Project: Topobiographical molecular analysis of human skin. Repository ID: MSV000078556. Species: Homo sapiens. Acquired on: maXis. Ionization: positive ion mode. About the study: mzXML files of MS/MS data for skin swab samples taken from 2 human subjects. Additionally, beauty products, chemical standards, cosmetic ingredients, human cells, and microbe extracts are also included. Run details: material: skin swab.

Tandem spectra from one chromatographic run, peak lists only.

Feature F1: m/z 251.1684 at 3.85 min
mz,RA (%)
109.064,31.9
110.105,34.8
123.118,30.4
155.104,37.7
172.922,29.0
173.097,29.0
195.119,33.3
207.101,27.5
213.165,31.9
220.092,39.1
222.100,34.8
233.153,39.1
249.146,100.0

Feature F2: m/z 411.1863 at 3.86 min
mz,RA (%)
109.078,4.9
129.059,4.4
143.107,4.4
165.092,4.2
179.004,3.9
182.205,4.0
199.111,4.9
212.083,4.9
217.084,100.0
218.086,17.1
223.081,8.4
227.122,4.0
239.143,3.9
241.075,4.2
251.169,3.9
258.108,3.9
270.119,4.2
290.177,4.4
298.143,4.2
312.139,5.4
312.193,4.0
315.137,3.9
323.244,4.2
339.205,4.7
351.142,9.3
379.180,4.2
409.180,5.8
409.253,8.4

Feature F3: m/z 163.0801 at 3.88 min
mz,RA (%)
84.911,4.9
100.980,6.1
105.033,100.0
106.036,14.8
107.051,4.6
121.044,5.1
121.101,5.1
127.097,4.9
137.060,4.9
140.983,5.8
143.070,6.1
144.095,5.6
153.961,6.8

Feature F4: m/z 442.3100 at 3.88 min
mz,RA (%)
99.047,31.3
103.075,100.0
104.076,27.7
109.105,31.3
111.043,43.4
113.096,32.5
131.095,27.7
133.085,28.9
135.082,28.9
135.119,32.5
147.101,100.0
148.104,34.9
173.133,27.7
175.098,30.1
175.117,30.1
183.092,28.9
199.043,28.9
218.094,28.9
225.169,32.5
240.128,32.5
245.136,45.8
249.109,27.7
281.177,27.7
290.180,30.1
297.162,32.5
303.149,28.9
332.656,33.7
340.678,28.9

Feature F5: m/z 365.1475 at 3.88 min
mz,RA (%)
105.070,61.1
107.042,66.7
109.068,63.9
109.099,61.1
128.060,55.6
150.092,52.8
165.125,52.8
169.097,66.7
180.109,61.1
182.060,52.8
183.100,52.8
194.087,63.9
197.129,52.8
203.103,69.4
236.084,55.6
249.137,66.7
252.103,69.4
271.077,66.7
280.108,55.6
301.159,72.2
307.147,72.2
311.070,55.6
327.181,72.2
341.093,69.4
356.087,63.9
363.179,91.7
363.186,77.8
363.218,100.0

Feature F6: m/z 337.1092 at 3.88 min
mz,RA (%)
107.047,32.8
107.086,34.3
131.000,40.3
150.985,32.8
173.131,32.8
177.077,35.8
197.015,34.3
221.165,34.3
222.076,59.7
223.136,35.8
229.110,34.3
235.089,32.8
236.020,34.3
240.113,34.3
241.100,32.8
245.096,34.3
249.037,43.3
253.005,50.7
255.054,43.3
255.152,32.8
262.113,34.3
289.165,35.8
304.147,35.8
311.053,38.8
320.153,40.3
321.152,47.8
334.217,34.3
335.186,100.0

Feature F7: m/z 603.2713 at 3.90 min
mz,RA (%)
116.058,4.1
119.083,3.8
123.036,3.8
141.072,5.2
169.079,3.8
230.047,3.9
259.134,3.9
261.112,24.2
263.093,3.9
272.162,4.4
292.138,4.1
307.176,4.3
351.263,3.9
363.172,4.7
365.137,100.0
366.141,11.9
367.139,12.4
368.213,4.9
382.657,4.1
386.186,4.1
392.246,4.1
404.725,5.4
405.049,5.2
470.142,3.9
507.816,4.1
512.104,5.4
519.343,4.6
601.327,5.1

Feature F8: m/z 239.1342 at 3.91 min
mz,RA (%)
101.062,9.2
102.986,5.8
105.033,60.9
106.036,9.6
111.085,4.1
120.998,4.3
127.045,7.5
163.075,100.0
164.078,11.7
164.112,3.6
180.141,4.1
185.118,4.3
186.093,5.3
197.015,4.3
197.048,4.5
202.130,4.1
206.164,4.3
208.104,4.7
217.001,4.1
219.165,5.6
223.142,4.7
229.101,4.9

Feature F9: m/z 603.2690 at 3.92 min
mz,RA (%)
106.074,8.6
178.993,7.6
191.134,8.3
209.085,7.6
215.019,8.3
220.132,8.9
261.108,9.6
298.185,7.9
299.161,9.2
313.146,8.3
328.217,8.6
333.211,8.3
334.199,7.9
360.189,8.3
365.136,100.0
365.735,8.3
366.137,13.5
367.144,12.9
387.144,11.9
406.219,9.6
409.266,8.3
423.180,10.2
424.117,9.2
431.967,8.3
488.903,9.2
498.291,8.9
509.166,9.6
526.815,9.2

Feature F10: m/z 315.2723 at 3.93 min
mz,RA (%)
95.084,3.4
105.033,10.3
107.086,2.9
113.094,2.8
132.101,3.4
148.991,2.9
149.060,54.5
150.062,9.4
152.079,2.9
155.145,3.2
163.079,3.3
177.091,2.9
200.125,4.4
206.107,3.1
212.201,100.0
213.203,24.8
228.073,4.1
234.124,2.9
252.185,3.3
257.189,3.8
261.184,4.5
276.040,3.6
277.151,4.2
277.214,2.9
281.171,2.9
303.112,3.1
307.165,3.1
315.272,3.8

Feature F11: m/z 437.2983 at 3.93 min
mz,RA (%)
105.036,25.6
134.093,26.8
139.103,24.4
152.195,29.3
159.106,25.6
189.127,25.6
190.135,25.6
200.992,25.6
206.061,25.6
211.162,25.6
219.120,26.8
227.126,50.0
255.124,29.3
275.175,25.6
318.106,34.2
319.153,28.1
319.178,25.6
332.138,29.3
341.152,30.5
341.193,29.3
374.202,28.1
399.232,26.8
417.668,26.8
423.180,26.8
434.241,42.7
435.170,58.6
435.236,100.0
435.265,83.0

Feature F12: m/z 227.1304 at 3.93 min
mz,RA (%)
95.049,37.5
105.032,32.8
105.064,40.6
106.037,29.7
109.110,46.9
110.098,31.3
121.099,37.5
125.098,37.5
135.114,34.4
143.928,31.3
145.049,37.5
149.061,100.0
149.130,34.4
150.064,43.8
156.986,34.4
158.967,37.5
163.075,31.3
169.123,37.5
170.070,29.7
179.004,29.7
180.005,32.8
183.135,62.5
186.962,32.8
207.081,32.8
207.136,70.3
208.126,35.9
210.103,45.3
225.097,42.2

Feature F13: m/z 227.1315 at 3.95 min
mz,RA (%)
96.087,32.2
99.079,32.2
105.036,35.6
107.053,35.6
109.066,35.6
109.103,32.2
121.099,37.3
127.077,39.0
133.100,44.1
135.114,35.6
139.112,35.6
145.931,39.0
149.058,100.0
151.034,33.9
151.063,35.6
151.112,32.2
163.939,32.2
164.952,32.2
167.150,42.4
168.988,39.0
175.151,35.6
186.957,33.9
195.085,47.5
198.996,35.6
207.061,32.2
208.133,45.8
209.083,32.2
211.130,39.0

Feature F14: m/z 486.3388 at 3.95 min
mz,RA (%)
103.074,41.5
109.064,15.6
115.077,21.1
115.105,17.7
118.096,17.0
147.099,100.0
159.118,15.6
163.078,17.7
191.130,16.3
203.038,15.0
209.157,16.3
237.198,15.6
243.027,16.3
247.129,15.0
249.075,15.0
249.153,19.7
250.149,15.6
251.213,17.0
261.109,35.4
262.110,30.6
285.142,16.3
293.172,21.8
339.219,15.6
389.228,21.1
431.244,16.3
438.248,15.6
450.810,16.3
484.363,17.0

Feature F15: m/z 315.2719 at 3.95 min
mz,RA (%)
105.033,17.9
109.101,4.6
127.079,4.8
127.115,4.8
135.124,5.6
136.020,5.6
149.059,41.7
159.115,5.6
161.131,5.6
206.087,6.5
212.105,5.3
212.201,100.0
212.239,5.8
213.102,5.3
213.204,21.1
219.179,6.1
226.110,5.3
230.050,6.1
234.157,4.8
235.044,5.3
247.127,5.6
251.131,4.8
259.083,6.8
263.204,5.1
292.114,6.8
313.058,5.1
313.114,8.5
313.163,28.3

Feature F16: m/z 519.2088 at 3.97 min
mz,RA (%)
95.869,45.0
96.056,36.7
128.114,50.0
139.032,36.7
147.099,38.3
149.136,46.7
169.104,43.3
171.127,46.7
172.958,48.3
185.139,40.0
203.112,46.7
243.060,43.3
245.146,38.3
250.127,53.3
261.103,85.0
271.133,46.7
285.112,51.6
296.190,40.0
301.101,100.0
324.084,41.7
394.151,53.3
399.697,38.3
400.182,45.0
401.189,55.0
401.735,43.3
407.205,40.0
422.162,46.7
461.755,41.7

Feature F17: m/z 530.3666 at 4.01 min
mz,RA (%)
99.989,33.8
103.074,39.4
118.046,29.6
133.081,29.6
139.084,33.8
147.103,52.1
157.085,33.8
163.072,29.6
173.125,29.6
191.104,47.9
222.136,36.6
259.101,38.0
259.176,29.6
261.109,100.0
273.104,29.6
277.144,39.4
295.189,31.0
301.200,33.8
310.204,32.4
329.180,31.0
351.178,32.4
359.103,32.4
381.239,32.4
385.694,35.2
475.273,40.9
475.304,53.5
504.658,36.6
527.209,36.6

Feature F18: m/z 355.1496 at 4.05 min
mz,RA (%)
111.043,4.4
127.074,2.0
141.022,2.3
145.015,2.9
155.071,11.2
211.066,2.6
214.087,3.8
236.080,100.0
237.082,7.9
258.100,3.2
261.133,2.5
273.065,6.3
291.076,4.7

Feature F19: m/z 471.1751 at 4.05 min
mz,RA (%)
95.049,43.6
102.068,27.7
111.037,18.8
119.083,23.7
135.084,19.8
151.110,23.7
183.044,24.7
199.111,20.8
233.079,19.8
252.084,27.7
254.111,32.7
261.109,100.0
262.117,66.3
295.075,20.8
336.147,29.7
337.099,23.7
352.147,22.8
353.188,23.7
356.162,20.8
367.234,24.7
375.222,21.8
405.146,19.8
433.214,21.8
433.257,20.8
434.238,19.8
435.237,40.6
453.249,23.7
469.287,26.7

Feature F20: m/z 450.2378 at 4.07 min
mz,RA (%)
99.047,2.4
109.103,2.3
111.042,7.7
155.070,10.2
156.070,2.5
163.072,3.0
211.100,2.3
217.071,2.4
217.108,5.2
227.129,4.7
232.141,2.2
236.081,10.6
240.150,2.5
258.101,2.3
259.211,2.3
261.104,2.3
300.014,2.3
321.124,2.9
329.129,2.3
331.692,2.6
346.173,2.9
389.172,3.4
414.214,4.0
433.133,2.3
433.206,100.0
434.211,25.1
436.217,3.8
450.234,6.8

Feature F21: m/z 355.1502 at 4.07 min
mz,RA (%)
109.064,15.9
111.039,12.1
125.094,10.6
133.049,13.0
139.011,11.6
140.148,15.5
155.070,10.6
160.995,11.6
183.035,10.6
185.007,10.6
192.075,10.6
193.132,10.6
199.132,15.0
211.092,10.6
226.116,15.0
229.085,12.6
236.081,100.0
237.078,12.6
258.103,56.1
260.089,12.1
273.060,22.2
294.218,14.0
296.094,12.6
319.128,11.1
321.241,11.1
337.144,13.0
340.136,13.5
345.160,12.1

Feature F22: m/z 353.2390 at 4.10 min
mz,RA (%)
100.992,76.9
111.043,51.3
133.097,26.9
143.006,28.2
155.068,28.2
159.033,26.9
162.066,37.2
173.084,29.5
181.039,33.3
184.099,30.8
190.170,37.2
203.030,26.9
203.111,28.2
205.112,30.8
212.073,29.5
214.084,28.2
234.093,32.1
259.208,29.5
269.074,32.1
287.228,35.9
289.111,100.0
300.105,28.2
302.174,28.2
309.107,33.3
322.114,38.5
323.115,29.5
335.217,39.8
351.214,73.1

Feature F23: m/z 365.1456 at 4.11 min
mz,RA (%)
92.055,83.3
121.062,90.0
187.112,76.6
197.020,93.3
205.058,66.6
205.080,76.6
207.116,93.3
207.136,83.3
225.097,66.6
231.064,66.6
250.077,66.6
251.125,80.0
255.133,70.0
257.182,73.3
268.103,80.0
271.162,73.3
272.119,76.6
277.074,100.0
280.125,76.6
287.164,66.6
291.187,76.6
307.112,66.6
309.186,66.6
331.196,73.3
347.183,80.0
348.229,70.0
350.142,70.0
363.218,76.6

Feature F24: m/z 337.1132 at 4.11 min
mz,RA (%)
130.067,71.1
133.100,40.4
135.080,50.0
141.089,75.0
161.020,42.3
161.097,36.5
165.046,48.1
167.106,36.5
168.097,55.8
173.094,44.2
176.070,69.2
193.016,36.5
217.123,50.0
217.158,42.3
222.072,40.4
231.140,55.8
240.116,40.4
245.093,42.3
262.129,40.4
264.136,40.4
281.221,38.4
286.164,44.2
290.174,44.2
297.073,46.2
300.162,40.4
303.187,46.2
335.173,61.5
335.225,100.0

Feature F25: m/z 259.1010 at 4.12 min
mz,RA (%)
98.958,60.0
105.034,54.3
105.066,60.0
109.877,54.3
110.100,54.3
115.069,62.9
116.900,62.9
124.077,62.9
125.089,65.7
135.077,54.3
139.071,80.0
149.093,65.7
149.129,60.0
155.085,71.4
163.072,62.9
164.079,62.9
166.128,57.2
171.078,65.7
184.088,71.4
184.199,71.4
189.176,60.0
194.073,74.3
200.060,54.3
223.180,60.0
225.142,100.0
226.152,57.2
234.102,82.8
257.244,100.0

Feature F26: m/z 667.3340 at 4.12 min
mz,RA (%)
89.022,8.7
101.062,9.4
111.045,28.8
127.078,15.7
155.070,81.4
156.073,16.4
173.080,84.7
199.094,11.4
217.108,68.8
218.108,10.0
261.136,38.2
323.171,33.6
337.101,8.7
345.155,14.2
389.180,20.3
433.207,100.0
434.206,21.2
435.215,8.5
451.217,10.0
477.235,14.4
478.235,11.4
539.271,9.0
561.252,18.6
562.259,10.0
605.280,15.7
649.310,64.2
650.311,30.8
651.310,10.0

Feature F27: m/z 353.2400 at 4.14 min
mz,RA (%)
97.070,19.6
131.093,21.5
133.097,20.6
151.115,23.4
192.111,19.6
197.006,25.2
203.066,24.3
205.088,19.6
209.126,22.4
222.091,20.6
226.104,26.2
245.080,21.5
252.118,30.9
253.161,21.5
253.196,23.4
264.129,20.6
271.105,20.6
273.140,21.5
277.174,20.6
280.234,24.3
289.111,24.3
291.187,24.3
296.077,25.2
308.187,20.6
311.122,21.5
321.138,26.2
351.165,28.0
351.211,100.0

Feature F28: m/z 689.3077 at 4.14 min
mz,RA (%)
95.084,77.4
129.059,80.7
137.062,77.4
151.075,77.4
151.122,83.9
167.083,77.4
170.101,77.4
199.153,93.6
215.106,83.9
231.133,77.4
237.061,80.7
253.070,77.4
271.064,83.9
275.142,77.4
313.674,83.9
315.204,90.3
317.202,87.1
370.151,77.4
399.983,83.9
462.071,83.9
490.306,83.9
507.314,83.9
516.269,100.0
521.329,83.9
552.350,96.8
558.348,80.7
632.708,93.6
663.258,83.9

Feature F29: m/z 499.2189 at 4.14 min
mz,RA (%)
102.066,3.4
137.065,3.1
144.076,3.1
149.051,3.1
169.071,3.2
169.855,3.0
179.997,3.1
209.163,3.6
257.974,3.6
259.095,19.7
261.110,100.0
261.885,3.5
262.112,18.2
275.092,4.1
292.110,3.5
293.148,3.1
338.111,3.9
379.192,3.2
405.193,3.1
420.157,3.1
440.939,3.2
450.151,3.9
463.305,3.1
478.286,3.1
483.214,3.1
483.283,3.1
497.201,4.6
499.214,35.7

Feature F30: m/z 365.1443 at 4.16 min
mz,RA (%)
105.032,100.0
125.094,52.6
127.043,55.3
133.088,55.3
141.089,65.8
173.094,63.2
175.106,55.3
181.079,57.9
183.067,57.9
183.140,57.9
191.010,57.9
195.063,65.8
197.118,52.6
203.106,63.2
206.167,68.4
207.139,68.4
229.128,57.9
239.082,52.6
243.098,55.3
250.121,68.4
258.100,78.9
275.198,57.9
289.077,55.3
327.210,71.0
338.169,71.0
349.198,57.9
351.218,55.3
363.131,57.9

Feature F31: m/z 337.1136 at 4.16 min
mz,RA (%)
118.079,55.0
143.087,52.5
147.120,62.5
161.085,55.0
167.119,55.0
173.081,60.0
178.998,70.0
193.085,52.5
200.128,57.5
209.075,52.5
210.149,65.0
212.177,50.0
219.100,55.0
219.159,72.5
222.086,60.0
223.079,55.0
225.091,65.0
251.100,67.5
274.074,72.5
275.086,52.5
281.127,52.5
283.158,67.5
291.167,50.0
293.227,57.5
311.063,65.0
321.159,52.5
335.187,100.0
335.219,67.5

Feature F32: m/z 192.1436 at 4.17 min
mz,RA (%)
91.052,16.1
100.076,24.7
105.034,25.1
105.977,8.2
107.084,9.0
118.068,7.4
119.050,100.0
120.050,20.4
123.042,8.2
123.076,8.6
127.054,8.2
129.070,9.4
133.015,14.5
135.118,7.4
143.976,11.0
148.089,10.6
149.964,6.3
151.075,9.4
152.069,8.6
155.083,10.6
159.065,9.8
161.063,11.4
165.128,8.6
171.070,9.0
176.092,11.8
177.096,9.4
181.098,8.2
185.102,11.0

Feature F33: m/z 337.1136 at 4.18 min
mz,RA (%)
95.070,61.3
107.088,77.5
111.077,77.5
128.058,64.5
132.978,77.5
135.077,64.5
137.063,77.5
144.054,71.0
150.070,74.2
165.090,83.9
173.128,77.5
176.071,71.0
177.085,61.3
191.065,77.5
192.095,64.5
195.121,74.2
199.136,71.0
240.976,71.0
282.706,77.5
283.054,64.5
289.091,71.0
292.029,67.8
292.124,77.5
293.206,71.0
318.105,67.8
319.956,77.5
326.666,64.5
335.181,100.0

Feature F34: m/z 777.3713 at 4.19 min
mz,RA (%)
91.056,62.8
101.062,88.4
129.069,69.8
137.098,93.0
181.046,100.0
195.138,65.1
224.144,60.4
241.025,60.4
265.138,76.7
344.203,76.7
393.188,72.1
457.067,79.0
466.274,60.4
473.193,65.1
486.308,69.8
522.101,76.7
553.538,67.4
587.704,60.4
594.700,60.4
612.368,62.8
627.198,69.8
644.951,60.4
706.125,60.4
759.331,62.8
764.210,76.7
764.672,67.4
768.476,69.8
775.725,67.4

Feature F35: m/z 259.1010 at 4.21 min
mz,RA (%)
105.034,100.0
106.039,39.1
113.061,32.8
121.097,32.8
123.096,39.1
129.100,39.1
134.932,39.1
137.059,67.2
139.073,40.6
139.112,42.2
151.071,35.9
164.078,51.6
165.079,57.8
165.161,37.5
167.083,37.5
181.125,37.5
200.029,37.5
215.232,45.3
216.198,34.4
217.083,35.9
219.076,39.1
223.064,35.9
225.146,40.6
225.178,35.9
234.118,34.4
237.093,35.9
239.121,37.5
243.154,34.4

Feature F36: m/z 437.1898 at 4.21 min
mz,RA (%)
91.054,9.4
102.043,7.9
105.071,11.9
107.085,9.0
109.066,8.7
109.107,8.3
116.060,9.0
117.072,8.3
119.042,8.3
119.085,9.0
133.072,9.4
143.085,8.3
147.116,12.3
163.060,8.3
173.063,8.3
175.114,7.9
178.129,8.7
235.131,17.7
236.096,8.3
264.115,9.4
293.131,9.0
297.174,8.7
317.134,18.0
377.158,100.0
378.153,23.1
379.087,9.0
435.228,18.4
435.271,36.8

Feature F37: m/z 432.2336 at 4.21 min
mz,RA (%)
105.069,13.7
130.065,6.6
134.106,5.4
135.075,5.4
142.077,10.3
145.066,5.4
146.100,5.9
152.069,5.4
153.057,6.1
155.041,5.4
163.032,5.6
191.068,6.1
208.061,6.8
222.165,6.8
226.080,6.1
233.124,6.6
235.133,100.0
236.140,32.3
258.102,5.6
262.104,5.9
279.200,5.6
293.210,5.9
295.155,69.4
296.156,15.9
351.218,5.6
380.285,6.1
417.168,5.6
432.240,8.3

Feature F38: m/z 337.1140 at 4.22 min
mz,RA (%)
93.067,59.5
105.030,57.1
107.086,47.6
109.062,59.5
117.069,54.7
129.061,54.7
130.069,61.9
147.968,57.1
149.093,52.4
158.935,50.0
158.995,50.0
160.087,50.0
167.068,54.7
175.143,57.1
176.067,52.4
192.067,50.0
199.080,66.6
231.121,54.7
236.105,64.3
240.106,71.4
252.191,50.0
266.029,50.0
283.202,50.0
303.700,66.6
317.181,52.4
317.357,59.5
335.178,100.0
335.214,54.7

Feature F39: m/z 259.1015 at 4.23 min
mz,RA (%)
99.045,51.9
102.136,50.0
106.035,85.2
111.050,46.3
121.064,40.7
125.093,42.6
133.081,46.3
137.057,70.4
139.072,100.0
142.106,42.6
154.129,42.6
155.108,46.3
163.079,75.9
164.082,66.7
165.082,38.9
169.128,53.7
188.073,40.7
191.062,38.9
197.763,46.3
198.049,38.9
209.152,38.9
217.084,63.0
230.955,40.7
236.103,48.1
240.120,44.5
242.129,44.5
246.090,51.9
257.253,50.0

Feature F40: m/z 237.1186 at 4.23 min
mz,RA (%)
95.090,4.2
97.065,16.3
101.060,4.2
104.025,4.9
105.001,4.0
105.033,62.3
106.037,11.2
115.074,51.6
125.091,4.2
133.104,6.3
148.082,4.9
153.123,4.6
154.979,4.4
155.110,4.6
163.074,100.0
164.079,6.1
169.060,4.4
187.144,4.2
188.084,4.7
199.141,4.6
200.122,4.2
201.079,4.2
201.136,4.4
209.049,4.0
213.974,4.6
217.147,4.7
227.060,9.7
235.165,4.0

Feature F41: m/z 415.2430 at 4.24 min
mz,RA (%)
105.032,20.3
113.973,17.9
121.103,21.1
125.096,36.6
167.106,17.9
171.099,100.0
173.096,39.0
189.108,38.2
199.077,21.1
219.076,17.9
227.128,74.0
235.050,20.3
240.128,17.9
245.096,20.3
245.136,21.1
257.137,30.9
269.162,18.7
296.135,19.5
298.158,22.0
301.145,17.9
310.803,17.9
361.246,22.8
374.144,20.3
379.245,23.6
397.217,56.9
398.249,30.1
412.244,22.8
413.323,22.8

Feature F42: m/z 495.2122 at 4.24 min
mz,RA (%)
106.035,3.4
107.090,3.6
121.066,3.6
207.133,4.2
209.049,5.3
210.051,3.3
227.059,7.5
245.065,4.0
259.094,100.0
260.097,19.3
261.109,26.7
268.184,4.1
270.148,4.6
273.098,4.7
279.120,3.4
313.214,3.6
327.900,3.4
347.176,3.6
373.195,3.4
378.178,3.8
456.332,3.4
492.197,3.8
492.268,4.4
492.674,3.6
493.216,7.7
493.274,6.7
493.317,5.7
495.205,3.8

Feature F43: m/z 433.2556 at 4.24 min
mz,RA (%)
91.054,4.8
97.099,7.5
107.047,5.0
143.116,5.0
149.085,5.0
169.079,5.2
171.101,6.3
189.110,8.4
199.133,7.9
215.118,5.2
217.145,11.1
227.129,40.6
228.129,7.7
235.134,12.3
239.125,8.6
239.165,5.0
245.139,100.0
246.141,21.1
255.073,5.0
255.095,5.9
293.176,5.9
334.181,5.2
397.224,22.2
398.223,5.4
415.232,39.7
416.230,11.7
431.207,7.1
433.250,14.4

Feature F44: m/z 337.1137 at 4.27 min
mz,RA (%)
100.077,23.1
105.032,16.1
137.058,14.6
146.095,16.1
156.075,15.4
165.095,16.9
166.085,17.7
175.080,16.9
187.084,20.0
201.085,18.5
204.150,14.6
209.118,16.1
220.010,17.7
222.080,17.7
235.172,16.1
248.125,16.9
257.977,17.7
285.035,16.9
290.140,18.5
301.152,16.1
302.222,18.5
316.660,17.7
317.211,16.9
318.137,15.4
320.180,14.6
321.183,16.1
335.219,100.0
335.261,16.1

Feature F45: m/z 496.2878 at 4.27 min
mz,RA (%)
119.085,5.9
123.052,6.1
131.084,5.9
133.094,7.4
137.095,5.9
157.084,5.9
173.081,5.9
193.163,5.9
195.119,6.1
217.110,7.7
221.109,6.1
240.134,10.5
259.093,23.0
261.049,7.1
261.110,100.0
261.195,6.6
262.115,9.4
263.146,7.9
283.181,5.9
293.172,6.4
298.154,6.6
346.110,6.6
365.191,6.9
433.205,8.9
435.154,10.7
437.182,8.2
481.290,6.6
493.273,7.4

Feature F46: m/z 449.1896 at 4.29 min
mz,RA (%)
95.088,35.0
97.115,31.2
107.088,26.3
108.084,31.2
129.054,27.5
139.000,26.3
153.025,27.5
167.112,31.2
191.109,27.5
193.055,28.8
207.133,30.0
209.049,43.8
227.123,46.3
231.179,31.2
233.077,31.2
245.137,47.5
249.153,27.5
277.161,27.5
310.117,33.7
322.168,31.2
375.188,27.5
385.182,27.5
397.213,100.0
415.235,86.2
431.290,28.8
433.199,33.7
446.309,27.5
447.231,50.0

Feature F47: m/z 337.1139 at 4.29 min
mz,RA (%)
105.032,62.2
111.081,54.1
129.070,62.2
131.070,59.5
133.063,59.5
149.056,64.9
163.070,62.2
165.051,54.1
194.969,56.8
197.082,62.2
199.150,62.2
204.082,70.3
209.108,54.1
218.068,56.8
219.094,59.5
233.072,75.7
251.109,59.5
253.174,100.0
254.165,62.2
258.150,56.8
261.075,62.2
275.168,56.8
291.200,54.1
291.232,56.8
292.159,54.1
293.040,67.6
335.186,56.8
335.219,94.6

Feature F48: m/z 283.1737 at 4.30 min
mz,RA (%)
94.071,6.5
107.049,100.0
108.052,9.4
125.129,5.7
133.064,6.5
139.114,6.0
143.070,6.0
147.081,11.5
148.077,5.7
151.144,6.5
161.098,5.7
161.136,5.7
187.117,7.3
189.128,36.7
189.168,7.6
201.167,7.6
202.096,6.5
213.976,6.0
218.091,7.0
223.133,6.2
225.103,6.0
230.086,6.8
240.231,8.9
245.258,6.0
247.167,8.6
247.245,6.5
255.044,6.0
264.165,7.8

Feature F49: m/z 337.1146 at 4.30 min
mz,RA (%)
130.062,46.3
135.077,100.0
148.079,53.7
153.076,53.7
155.145,48.8
156.073,58.5
173.964,61.0
205.090,61.0
207.096,61.0
209.066,63.4
211.091,73.2
221.115,56.1
233.039,46.3
250.155,53.7
259.058,51.2
274.219,46.3
275.165,46.3
280.121,68.3
283.145,46.3
293.182,46.3
295.143,51.2
319.184,63.4
319.220,58.5
320.240,56.1
321.198,53.7
334.239,56.1
335.086,53.7
335.180,73.2

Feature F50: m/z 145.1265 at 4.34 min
mz,RA (%)
82.111,18.0
97.099,17.2
99.077,21.1
103.075,95.3
109.102,100.0
110.100,17.2
111.081,14.8
115.077,49.2
117.090,46.9
118.091,15.6
122.021,20.3
127.110,28.9
130.046,15.6
143.080,14.8

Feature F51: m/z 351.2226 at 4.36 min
mz,RA (%)
101.066,66.7
119.090,61.5
127.077,66.7
149.129,61.5
163.108,61.5
169.035,53.8
177.088,53.8
185.080,56.4
195.097,76.9
195.138,61.5
197.043,56.4
197.151,56.4
204.099,64.1
221.103,66.7
247.105,64.1
251.087,69.2
251.122,79.5
268.230,56.4
270.109,71.8
294.055,59.0
296.222,56.4
310.120,53.8
314.163,61.5
316.197,56.4
347.002,56.4
348.114,56.4
349.151,76.9
349.202,100.0
